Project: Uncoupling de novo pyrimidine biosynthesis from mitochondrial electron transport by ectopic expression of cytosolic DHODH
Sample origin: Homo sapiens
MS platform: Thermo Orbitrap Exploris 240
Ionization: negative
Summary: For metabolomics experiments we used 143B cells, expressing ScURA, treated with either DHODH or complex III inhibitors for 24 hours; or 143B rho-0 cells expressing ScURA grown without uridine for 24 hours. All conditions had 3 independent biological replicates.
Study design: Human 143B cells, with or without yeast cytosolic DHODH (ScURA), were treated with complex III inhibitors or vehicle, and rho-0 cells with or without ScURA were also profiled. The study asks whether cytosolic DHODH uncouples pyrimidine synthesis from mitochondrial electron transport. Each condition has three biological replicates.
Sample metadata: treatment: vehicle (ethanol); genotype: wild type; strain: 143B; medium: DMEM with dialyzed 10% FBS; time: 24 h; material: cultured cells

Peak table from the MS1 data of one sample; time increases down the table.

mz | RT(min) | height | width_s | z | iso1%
91.022 | 19.12 | 6.8e5 | 63 | - | -
312.011 | 19.12 | 2.4e5 | 45 | - | -
87.009 | 19.13 | 1.6e5 | 13 | - | -
101.061 | 19.15 | 1.5e6 | 269 | - | -
146.966 | 19.15 | 2.4e5 | 40 | - | -
281.249 | 19.15 | 1.8e5 | 14 | - | -
224.916 | 19.17 | 1.9e5 | 6 | - | -
310.877 | 19.17 | 1.8e5 | 6 | - | -
163.062 | 19.20 | 2.8e5 | 30 | - | -
60.986 | 19.22 | 6.6e5 | 8 | - | -
184.961 | 19.22 | 2.8e5 | 32 | - | -
205.160 | 19.23 | 2.7e5 | 16 | - | -
117.019 | 19.25 | 2.5e5 | 45 | - | -
80.012 | 19.30 | 2.4e5 | 31 | - | -
85.030 | 19.30 | 1.6e5 | 16 | - | -
60.986 | 19.33 | 5.9e5 | 9 | - | -
253.217 | 19.33 | 1.5e5 | 22 | - | -
255.237 | 19.33 | 1.5e5 | 10 | - | -
224.916 | 19.36 | 1.8e5 | 10 | - | -
60.987 | 19.43 | 6.9e5 | 10 | - | -
101.024 | 19.44 | 1.2e5 | 8 | - | -
204.913 | 19.46 | 2.5e5 | 12 | - | -
293.176 | 19.46 | 2.4e5 | 12 | - | -
131.071 | 19.47 | 1.8e5 | 6 | - | -
129.056 | 19.47 | 1.6e5 | 7 | - | -
89.043 | 19.51 | 1.4e5 | 4 | - | -
312.914 | 19.52 | 2.4e5 | 71 | - | -
184.968 | 19.52 | 1.4e5 | 7 | - | -
143.108 | 19.54 | 1.5e5 | 8 | - | -
84.009 | 19.56 | 2.6e5 | 153 | - | -
199.000 | 19.56 | 1.8e5 | 20 | - | -
128.997 | 19.57 | 2.2e5 | 14 | - | -
350.869 | 19.59 | 2.1e5 | 17 | - | -
146.966 | 19.62 | 2.3e5 | 7 | - | -
87.009 | 19.67 | 1.5e5 | 13 | - | -
226.863 | 19.69 | 5.3e5 | 27 | - | -
325.184 | 19.69 | 2.5e5 | 12 | - | -
310.878 | 19.70 | 2.4e5 | 64 | - | -
416.841 | 19.70 | 2.3e5 | 41 | - | -
182.964 | 19.72 | 6.5e5 | 216 | - | -
205.160 | 19.72 | 2.8e5 | 16 | - | -
188.939 | 19.73 | 4.8e5 | 100 | - | -
171.103 | 19.75 | 2.7e5 | 14 | - | -
311.169 | 19.75 | 1.7e5 | 18 | - | -
61.000 | 19.78 | 6.1e5 | 15 | - | -
117.019 | 19.82 | 2.0e5 | 7 | - | -
221.155 | 19.82 | 1.5e5 | 15 | - | -
204.913 | 19.83 | 2.5e5 | 13 | - | -
64.001 | 19.83 | 1.5e5 | 8 | - | -
227.202 | 19.86 | 3.0e5 | 15 | - | -
325.184 | 19.88 | 2.7e5 | 9 | - | -
169.098 | 19.91 | 1.8e5 | 21 | - | -
165.041 | 19.93 | 1.9e5 | 12 | - | -
101.024 | 19.93 | 1.7e5 | 10 | - | -
61.000 | 19.95 | 6.7e5 | 11 | - | -
91.022 | 19.95 | 5.3e5 | 9 | - | -
312.914 | 19.95 | 2.4e5 | 4 | - | -
61.005 | 19.95 | 1.9e5 | 32 | - | -
255.237 | 19.95 | 1.6e5 | 18 | - | -
253.217 | 19.98 | 1.4e5 | 7 | - | -
268.924 | 20.01 | 2.3e5 | 74 | - | -
224.165 | 20.01 | 1.4e5 | 8 | - | -
75.009 | 20.03 | 4.9e5 | 16 | - | -
226.863 | 20.04 | 5.4e5 | 21 | - | -
241.217 | 20.06 | 1.8e5 | 17 | - | -
377.982 | 20.08 | 1.6e5 | 8 | - | -
117.019 | 20.08 | 1.5e5 | 26 | - | -
257.240 | 20.08 | 1.4e5 | 13 | - | -
440.860 | 20.11 | 1.7e5 | 18 | - | -
199.000 | 20.11 | 1.7e5 | 9 | - | -
115.040 | 20.19 | 1.7e5 | 7 | - | -
98.025 | 20.21 | 4.1e5 | 36 | - | -
60.986 | 20.24 | 6.2e5 | 7 | - | -
184.961 | 20.24 | 2.5e5 | 67 | - | -
163.062 | 20.26 | 3.3e5 | 25 | - | -
204.913 | 20.26 | 2.6e5 | 26 | - | -
102.064 | 20.27 | 1.7e5 | 8 | - | -
101.024 | 20.32 | 1.9e5 | 27 | - | -
297.244 | 20.32 | 1.4e5 | 8 | - | -
91.022 | 20.34 | 5.9e5 | 109 | - | -
224.166 | 20.34 | 2.1e5 | 7 | - | -
115.076 | 20.34 | 1.5e5 | 21 | - | -
269.248 | 20.35 | 1.5e5 | 19 | - | -
131.071 | 20.37 | 1.5e5 | 8 | - | -
205.160 | 20.40 | 1.4e5 | 10 | - | -
238.128 | 20.42 | 1.8e5 | 9 | - | -
61.006 | 20.44 | 2.6e5 | 13 | - | -
98.967 | 20.45 | 2.0e5 | 35 | - | -
146.966 | 20.47 | 3.1e5 | 29 | - | -
206.047 | 20.47 | 2.6e5 | 61 | - | -
128.997 | 20.47 | 1.7e5 | 6 | - | -
199.170 | 20.48 | 3.9e5 | 18 | - | -
60.986 | 20.52 | 7.3e5 | 8 | - | -
311.169 | 20.52 | 2.2e5 | 13 | - | -
169.098 | 20.53 | 1.8e5 | 14 | - | -
416.841 | 20.55 | 2.6e5 | 11 | - | -
339.199 | 20.55 | 1.7e5 | 22 | - | -
122.968 | 20.58 | 4.0e5 | 30 | - | -
206.950 | 20.58 | 3.5e5 | 6 | - | -
253.217 | 20.58 | 1.7e5 | 13 | - | -
